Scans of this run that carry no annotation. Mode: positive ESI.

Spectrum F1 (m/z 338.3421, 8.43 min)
321.309 999
303.299 512
100.074 295
95.085 246
93.065 238
209.177 204
128.102 162
142.121 162
149.127 152
240.230 145
205.189 131
226.219 131
125.130 128
319.284 127
109.096 125
114.088 121
233.215 120
123.072 118
221.205 118
81.070 117
254.230 114
156.126 112

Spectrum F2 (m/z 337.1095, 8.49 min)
337.108 999
335.238 47
321.319 39
335.190 33
97.101 30
231.125 29
279.130 28
109.095 27
335.148 26
268.260 25
165.037 25
177.102 23
128.107 23
191.182 22
233.745 19
205.198 17
220.143 16
95.084 16
191.066 15
319.127 15
221.118 14
294.244 14

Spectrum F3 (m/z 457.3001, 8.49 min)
414.276 999
413.256 692
178.159 668
261.105 553
183.102 545
191.143 545
359.311 545
315.222 522
413.297 507
130.053 492
253.096 446
423.243 446
227.196 415
267.168 400
199.101 392
175.113 384
237.206 384
343.180 384
421.322 377
99.079 369
203.098 369
295.297 369

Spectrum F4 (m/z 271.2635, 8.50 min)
243.236 999
271.267 968
244.240 206
261.244 190
112.121 78
245.240 77
230.223 72
139.107 71
125.133 69
183.056 64
262.253 64
237.157 59
253.257 59
173.149 57
101.063 54
244.210 54
230.206 52
193.128 51
241.217 47

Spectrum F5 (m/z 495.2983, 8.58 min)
495.296 999
493.367 401
493.290 176
165.049 123
177.136 118
189.137 102
249.112 102
337.105 99
479.419 93
237.193 92
254.258 89
210.157 88
492.360 88
278.183 86
196.063 85
339.259 85
113.035 81
187.137 79
238.107 79
312.973 78
281.995 77
182.124 75

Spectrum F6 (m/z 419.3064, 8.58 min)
419.304 999
109.073 213
417.368 181
101.065 165
177.156 163
182.130 159
222.123 145
305.167 116
361.283 113
417.326 109
249.071 106
193.118 104
377.148 95
171.132 77
343.153 48
335.190 41

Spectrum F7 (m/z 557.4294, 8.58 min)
557.431 999
555.412 94
250.252 59
213.102 55
523.481 55
251.183 54
537.454 52
409.173 49
554.552 47
288.232 45
541.486 42
555.263 42
439.252 42
173.137 40
102.052 40
329.152 39
185.139 38
270.267 38
421.155 38
540.481 38
394.228 37
448.120 36

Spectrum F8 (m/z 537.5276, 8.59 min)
282.278 999
281.293 274
535.398 241
299.300 193
535.453 164
280.264 135
284.287 86
247.225 84
297.065 80
257.154 79
298.280 75
163.148 74
167.142 73
335.214 73
210.145 71
261.246 70
283.287 70
123.120 69
535.328 69
175.138 67
263.130 65
355.069 65

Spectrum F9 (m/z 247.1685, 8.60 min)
247.165 999
124.080 612
165.106 182
177.163 121
99.042 96
206.131 72

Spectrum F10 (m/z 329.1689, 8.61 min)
98.986 999
304.934 911
229.144 890
311.294 703
122.020 692
207.121 659
155.071 648
197.089 593
173.136 560
191.104 549
291.187 549
206.083 538
265.238 505
281.896 505
255.115 472
287.193 461
269.167 450
198.064 428
217.106 417
269.123 406
314.293 373
327.123 275

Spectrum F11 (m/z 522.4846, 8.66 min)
522.482 999
280.266 766
270.255 458
86.070 318
93.069 291
228.234 260
238.246 253
519.393 240
505.486 233
328.237 229
310.101 219
520.390 219
519.275 216
149.136 199
266.203 195
183.187 192
281.156 188
326.315 188
99.065 185
205.192 185
264.272 185
519.355 185

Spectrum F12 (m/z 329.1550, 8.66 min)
329.153 999
327.168 395
181.091 338
166.075 300
183.068 239
170.053 232
313.234 232
327.207 232
98.988 228
113.063 205
207.109 201
223.107 201
171.116 198
313.271 198
167.084 190
255.133 182
253.097 144
327.103 140
247.884 137
327.132 61
256.097 49

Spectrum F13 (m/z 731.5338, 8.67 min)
729.504 999
115.073 895
332.221 817
215.177 799
165.122 756
451.405 686
162.101 678
199.209 678
107.080 669
363.286 652
301.209 626
669.479 608
348.212 582
340.317 574
227.156 556
524.469 556
389.190 521
285.096 504
615.461 495
229.141 478
613.494 478
101.059 469

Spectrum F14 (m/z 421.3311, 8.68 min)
124.089 999
293.250 978
127.152 945
149.018 912
419.236 793
369.153 782
121.097 728
361.150 717
377.376 663
177.092 652
419.347 652
115.072 641
321.139 630
118.087 597
167.030 597
402.366 597
401.318 543
159.110 532
212.170 532
184.157 478
237.093 467
255.223 445

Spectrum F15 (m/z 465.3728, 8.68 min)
223.060 999
297.084 451
355.081 402
107.049 378
407.257 373
93.074 364
175.154 359
111.115 349
155.105 306
299.035 301
332.326 291
284.050 286
407.279 276
226.038 257
283.032 257
165.081 252
178.119 252
404.325 247
149.048 242
181.083 242
182.125 242
235.198 242

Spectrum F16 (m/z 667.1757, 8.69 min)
429.086 999
359.024 563
239.093 452
355.067 423
430.087 280
360.034 234
339.327 221
225.049 215
356.073 198
341.012 158
400.979 146
431.084 146
357.056 135
240.104 130
300.069 115
299.058 102
285.009 96
361.016 96
226.050 91
447.092 82
173.096 81
342.008 81

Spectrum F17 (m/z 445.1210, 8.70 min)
429.087 999
359.025 756
430.093 624
225.042 492
445.114 253
281.054 224
361.023 212
223.064 199
443.387 186
356.076 172
431.085 165
399.250 159
213.124 155
289.245 151
325.975 149
163.078 147
167.055 147
163.114 142
189.171 140
432.078 138
110.104 130
360.024 130

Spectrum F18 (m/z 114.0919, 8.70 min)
114.092 999
96.042 138

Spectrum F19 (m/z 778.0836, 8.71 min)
693.988 999
778.088 310
233.174 234
117.088 184
561.960 166
736.052 162
449.960 151
694.992 149
429.949 143
737.043 120
581.986 85
317.938 84
297.927 82
337.941 73
241.212 72
109.106 65
216.957 62
365.339 56
76.075 54
430.278 52
541.992 50
93.069 46

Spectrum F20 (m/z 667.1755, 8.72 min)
429.091 999
359.026 451
355.072 358
430.091 318
149.047 223
361.027 204
431.092 196
239.093 185
175.141 156
432.076 152
309.227 151
207.138 140
360.026 135
221.088 131
285.010 131
581.982 128
342.997 126
356.068 125
665.529 121
115.078 110
142.939 110
117.086 109

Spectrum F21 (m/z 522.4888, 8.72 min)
522.496 999
294.290 349
504.491 280
311.300 277
284.265 272
93.074 262
298.277 260
300.070 213
248.245 208
505.108 203
280.258 185
256.266 180
225.053 176
167.052 171
388.301 171
266.271 163
111.042 161
219.211 153
207.024 151
323.274 148
250.237 143
299.283 141

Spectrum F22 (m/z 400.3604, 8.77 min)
125.136 999
163.150 927
199.070 879
124.119 867
307.263 855
325.169 831
149.134 806
228.175 806
123.116 795
277.214 734
300.151 686
275.196 674
287.274 674
291.247 674
189.165 662
271.235 650
98.093 638
150.127 626
283.146 626
339.332 614
382.341 614
110.103 602

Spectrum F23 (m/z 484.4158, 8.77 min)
484.413 999
464.446 243
250.247 201
153.091 195
93.069 170
119.081 164
178.165 152
205.206 152
201.165 132
263.039 130
135.119 126
215.181 124
157.087 115
236.233 115
181.090 103
481.266 97
482.384 93
203.127 85
203.189 85
163.152 75
184.168 75
441.278 75

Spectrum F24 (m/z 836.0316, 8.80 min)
808.024 999
836.043 786
563.975 440
807.921 387
833.597 383
675.974 373
431.965 330
543.980 246
329.982 166
87.041 162
814.047 160
388.989 156
613.414 156
369.972 137
809.014 133
256.966 125
311.305 125
255.235 123
131.957 115
754.803 115
389.968 113
515.294 113

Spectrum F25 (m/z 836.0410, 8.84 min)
807.992 999
808.039 658
131.070 278
329.978 271
675.978 261
190.130 245
248.913 222
531.376 215
563.967 215
291.206 208
203.118 205
226.978 195
339.135 195
429.281 192
245.939 188
272.186 188
268.242 172
788.102 172
319.215 169
833.601 165
299.924 162
465.422 162

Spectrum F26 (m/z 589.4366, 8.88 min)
117.089 999
115.109 788
175.131 710
173.149 598
291.211 323
233.172 256
99.080 210
135.101 177
115.074 160
176.119 155
349.251 137
118.091 123
289.236 123
367.283 113
174.153 109
407.326 106
231.188 105
173.111 91
98.091 85
213.178 83
289.210 82
293.205 82

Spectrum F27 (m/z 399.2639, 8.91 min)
211.213 999
381.372 496
125.103 376
369.296 326
95.091 300
199.070 278
370.339 278
317.279 256
97.103 253
157.125 247
291.261 231
235.201 228
193.128 221
252.142 215
107.096 212
382.420 209
125.070 202
212.203 190
151.160 187
123.083 180
99.041 177
366.378 177

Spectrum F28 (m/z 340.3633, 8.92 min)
299.283 999
191.194 974
205.968 812
338.293 762
291.287 749
338.194 711
338.275 662
294.169 624
135.123 612
149.097 612
338.340 587
199.167 549
293.266 549
281.153 537
307.245 512
254.089 487
252.146 412
338.105 412
269.229 374
331.663 350

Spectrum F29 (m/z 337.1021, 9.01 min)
337.101 999
226.222 326
291.275 247
295.098 244
191.181 224
321.282 214
261.188 211
95.088 204
87.044 198
198.182 198
321.177 198
293.241 195
165.155 191
321.193 188
100.073 171
239.142 168
249.114 162
303.311 162
247.142 145
205.191 125
299.070 119
335.177 99

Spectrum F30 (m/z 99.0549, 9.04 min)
99.057 999
99.080 168
98.097 133

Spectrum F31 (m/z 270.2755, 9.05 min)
270.277 999
251.134 383
210.163 213
139.120 196
253.135 190
251.242 179
258.222 176
121.103 174
109.105 148
211.089 148
253.182 148
147.114 145
123.075 126
229.215 123
235.164 123
235.132 112
163.152 109
194.912 48

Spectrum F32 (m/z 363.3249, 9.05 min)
363.320 999
299.271 587
95.083 353
317.287 312
219.189 251
198.147 220
264.160 215
101.060 213
347.183 200
300.269 192
149.135 184
251.128 182
173.095 179
185.155 179
151.092 172
221.227 169
282.985 164
169.129 154
229.014 154
151.078 141
235.205 141
196.127 138

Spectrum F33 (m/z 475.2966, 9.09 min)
419.232 999
475.291 572
363.168 441
251.042 385
420.231 278
307.119 213
163.072 167
473.317 131
124.089 125
263.152 108
395.403 103
373.174 91
171.011 89
459.292 89
172.011 86
236.240 83
253.039 83
159.111 81
228.201 81
291.138 81
354.181 81
213.109 78

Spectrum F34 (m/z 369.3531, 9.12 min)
355.067 999
97.067 731
139.112 619
109.100 611
199.143 604
223.061 544
215.178 537
310.321 500
179.181 484
367.221 477
349.208 440
251.962 417
125.096 410
167.108 410
175.144 403
189.160 388
157.086 380
341.164 380
111.120 373
351.250 358
310.277 343
285.007 306

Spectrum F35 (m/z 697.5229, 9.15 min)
697.523 999
117.090 273
175.127 145
367.356 119
695.541 90
87.044 86
289.146 80
102.098 78
264.185 78
122.108 74
435.319 74
233.174 72
191.176 67
115.072 64
291.195 64
695.501 64
311.289 62
403.197 60
397.241 59
669.879 59
273.172 56
273.235 56

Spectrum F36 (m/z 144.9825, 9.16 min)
121.965 999
144.981 743
85.039 109
123.151 45

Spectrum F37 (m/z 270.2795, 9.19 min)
111.081 999
125.992 755
153.089 744
238.223 711
213.161 644
253.098 633
99.082 611
113.054 589
243.189 577
253.144 566
252.164 533
154.089 488

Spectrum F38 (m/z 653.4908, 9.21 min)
653.500 999
173.157 474
175.125 294
233.175 257
115.115 254
117.096 236
581.440 151
109.107 149
231.194 133
115.081 131
407.305 130
231.160 126
115.051 120
349.265 114
99.053 109
289.253 107
169.210 106
369.365 99
636.549 99
205.034 96
385.256 96
95.054 94

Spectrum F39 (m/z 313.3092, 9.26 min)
313.305 999
286.275 266
275.198 261
285.282 247
175.139 221
135.118 206
149.064 204
164.151 172
265.253 164
295.197 151
311.216 149
223.062 140
297.190 136
293.205 134
175.113 125
299.067 125
109.100 123
303.284 111
169.117 106
277.218 106
151.146 102
269.181 98

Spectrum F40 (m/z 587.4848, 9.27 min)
253.215 999
254.218 297
233.176 242
426.308 190
239.200 165
117.096 153
281.267 153
98.072 125
535.324 121
572.541 121
297.284 119
525.445 119
281.243 117
128.107 115
216.128 113
279.068 103
334.083 101
501.923 101
407.310 97
503.878 97
83.080 93
348.294 91

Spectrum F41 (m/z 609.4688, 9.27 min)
609.463 999
185.150 101
221.157 92
193.054 90
111.085 82
209.163 77
299.241 77
141.098 76
291.213 75
334.307 70
606.548 70
359.023 67
139.076 66
355.256 66
183.114 59
309.223 59
433.354 59
591.505 59
277.123 57
405.297 57
407.302 56
273.198 53

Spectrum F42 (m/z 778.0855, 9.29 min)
693.992 999
736.041 305
778.087 279
694.989 114
737.043 98
225.926 89
449.959 83
337.954 69
541.962 62
663.439 60
157.126 57
561.975 55
500.010 54
317.938 51
409.950 50
429.965 47
285.029 46
663.471 42
265.162 41
664.461 40

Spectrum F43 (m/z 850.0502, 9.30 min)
807.999 999
850.044 486
809.004 123
675.984 76
233.176 59
117.091 58
175.134 51

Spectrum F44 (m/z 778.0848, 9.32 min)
693.991 999
778.080 334
694.996 165
736.044 140
561.976 113
429.955 83
541.960 78
297.935 73
409.941 63
225.930 60
737.038 57
449.956 55
607.380 53
265.015 45
663.468 45
317.936 45
335.944 43
175.135 43
521.950 42
233.982 41
245.941 41

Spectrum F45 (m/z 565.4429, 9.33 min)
565.440 999
563.371 126
549.524 111
235.138 102
213.153 101
282.277 89
233.940 86
117.092 80
278.203 80
95.084 76
280.260 69
465.341 69
175.128 67
116.078 66
277.208 64
353.276 64
265.254 61
411.348 61
563.291 58
309.226 56
281.288 54
304.282 54

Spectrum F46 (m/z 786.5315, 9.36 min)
124.086 999
663.466 304
664.465 279
495.272 203
125.087 123
552.314 119
607.398 115
609.407 94
383.142 75
215.168 68
551.336 68
384.137 67
292.217 64
783.571 61
664.412 59
127.082 58
300.223 56
204.134 53
377.321 51
425.119 51
377.236 50
337.235 49

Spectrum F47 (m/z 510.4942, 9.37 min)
492.478 999
264.269 855
493.483 338
236.238 259
235.200 187
474.455 138
282.282 135
250.250 119
265.277 117
253.222 95
430.328 83
145.058 76
237.221 71
265.238 71
494.477 71
125.078 70
239.156 69
182.187 67
238.260 67
164.154 60
175.145 60
152.109 59

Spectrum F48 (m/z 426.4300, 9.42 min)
426.434 999
88.048 109
409.410 103
87.038 92
95.083 85
101.063 77
124.091 73
138.059 69
312.129 69
408.419 69
224.132 63
400.285 63
171.099 58
198.995 58
237.156 58
213.168 51
293.215 48
175.148 47
203.133 45
385.342 43
280.273 38
250.245 35

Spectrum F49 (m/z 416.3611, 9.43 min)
416.365 999
151.075 662
191.106 395
205.122 359
150.070 183
206.127 167
276.204 158
119.091 147
183.115 143
261.187 138
95.086 129
152.077 123
173.101 120
149.021 116
99.076 112
241.107 112
398.333 94
360.283 89
360.311 89
396.321 82
101.056 71
399.329 65

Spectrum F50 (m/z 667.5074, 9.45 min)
495.288 999
215.163 986
665.453 986
429.098 888
608.385 851
256.880 814
169.049 789
320.188 765
497.269 765
553.337 765
664.437 752
223.188 740
341.314 715
336.151 703
663.472 703
341.024 666
625.965 641
245.918 629
641.319 617
664.562 617
383.389 604
496.292 604

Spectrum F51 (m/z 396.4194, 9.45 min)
299.162 999
87.045 595
331.173 545
97.064 503
196.138 468
181.159 432
110.100 418
139.076 411
359.297 404
123.079 397
314.264 397
143.113 390
211.135 383
280.272 368
268.163 361
240.150 354
125.089 276
223.210 276
221.075 248
394.214 241
338.335 220
245.192 213

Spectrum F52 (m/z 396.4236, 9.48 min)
396.421 999
299.159 312
237.189 170
165.125 139
250.077 130
125.090 120
339.211 107
291.185 101
244.180 93
377.264 91
359.299 80
266.144 35

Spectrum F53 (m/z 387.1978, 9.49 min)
387.201 999
171.084 239
339.220 195
217.160 190
179.105 174
209.120 166
123.075 157
385.194 157
297.084 138
330.180 138
224.059 136
283.147 136
284.149 130
181.079 128
261.191 125
245.077 119
300.055 117
385.282 117
223.079 114
310.202 114
367.219 114
238.109 103

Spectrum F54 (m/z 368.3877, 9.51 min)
368.388 999
109.098 73
355.070 59
123.125 55
175.134 51
250.167 47
273.195 47
227.143 45
200.088 43
249.109 41
237.114 39
181.124 37
195.131 37
210.089 37
132.099 36
285.255 35
299.274 35
351.272 35
233.187 33
195.108 31
352.155 31
346.169 30

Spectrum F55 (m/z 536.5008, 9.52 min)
264.272 999
518.500 639
282.282 516
252.273 218
519.496 163
262.254 142
177.164 137
283.286 135
123.115 121
263.248 114
520.531 114
227.008 111
534.495 106
488.508 105
400.087 103
501.493 103
161.127 98
230.148 98
383.175 97
280.280 95
327.243 95
151.153 93

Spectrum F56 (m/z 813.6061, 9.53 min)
813.602 999
355.068 786
299.059 498
356.066 291
239.097 149
503.120 148
729.995 142
359.026 140
504.128 138
223.064 102
357.066 100
577.112 100
221.090 94
217.183 91
809.656 90
810.651 87
115.077 86
101.099 85
300.071 83
117.090 82
505.090 82
429.079 78

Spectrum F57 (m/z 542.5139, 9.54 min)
542.506 999
524.502 725
270.275 315
525.496 200
252.262 173
253.265 173
540.245 140
526.348 127
265.279 125
235.250 124
240.272 120
523.372 117
266.284 115
128.106 113
251.092 108
282.296 108
97.059 104
259.039 95
271.260 92
113.091 88
539.395 88
308.231 87

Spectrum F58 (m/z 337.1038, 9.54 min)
337.108 999
109.101 404
156.148 297
202.060 237
282.282 217
225.122 214
235.167 180
183.176 167
321.305 140
135.119 127
206.110 127
335.329 124
335.214 94

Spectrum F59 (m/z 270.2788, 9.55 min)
270.282 999
213.150 386
240.224 340
93.069 308
268.262 248
177.157 177
86.100 170
208.078 170
254.181 159
252.178 156
233.078 85

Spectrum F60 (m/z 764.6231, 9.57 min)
281.247 999
764.619 669
253.216 171
177.111 140
282.245 133
237.215 122
466.320 99
761.632 85
219.209 84
601.333 83
104.070 82
212.017 78
601.407 77
329.189 75
179.178 73
722.024 73
157.131 72
239.199 67
175.134 66
229.212 65
233.178 65
178.117 63

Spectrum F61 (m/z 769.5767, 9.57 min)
769.582 999
766.632 146
767.558 103
143.108 56
282.245 51
251.203 48
537.438 47
101.056 45
201.122 45
262.171 44
281.249 44
349.255 44
89.059 43
101.095 43
548.378 42
325.208 41
291.216 39
305.160 37
117.089 36
100.082 35
329.156 33
115.078 33

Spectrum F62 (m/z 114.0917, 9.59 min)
114.093 999
96.082 228

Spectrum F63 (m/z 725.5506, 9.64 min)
725.554 999
173.153 240
495.272 105
231.187 72
281.255 71
664.457 59
115.114 58
723.546 52
429.103 51
233.175 50
338.210 48
444.271 48
215.168 46
647.453 45
174.155 44
551.323 43
127.108 42
383.158 42
239.098 42
644.580 39
483.362 39
111.075 38

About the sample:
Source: Homo sapiens
MS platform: maXis
Preparation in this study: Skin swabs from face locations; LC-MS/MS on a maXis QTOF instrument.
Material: facial skin swab
Treatment: Colgate facial cleanser
Time: day 1, 8 hours after first use
Project: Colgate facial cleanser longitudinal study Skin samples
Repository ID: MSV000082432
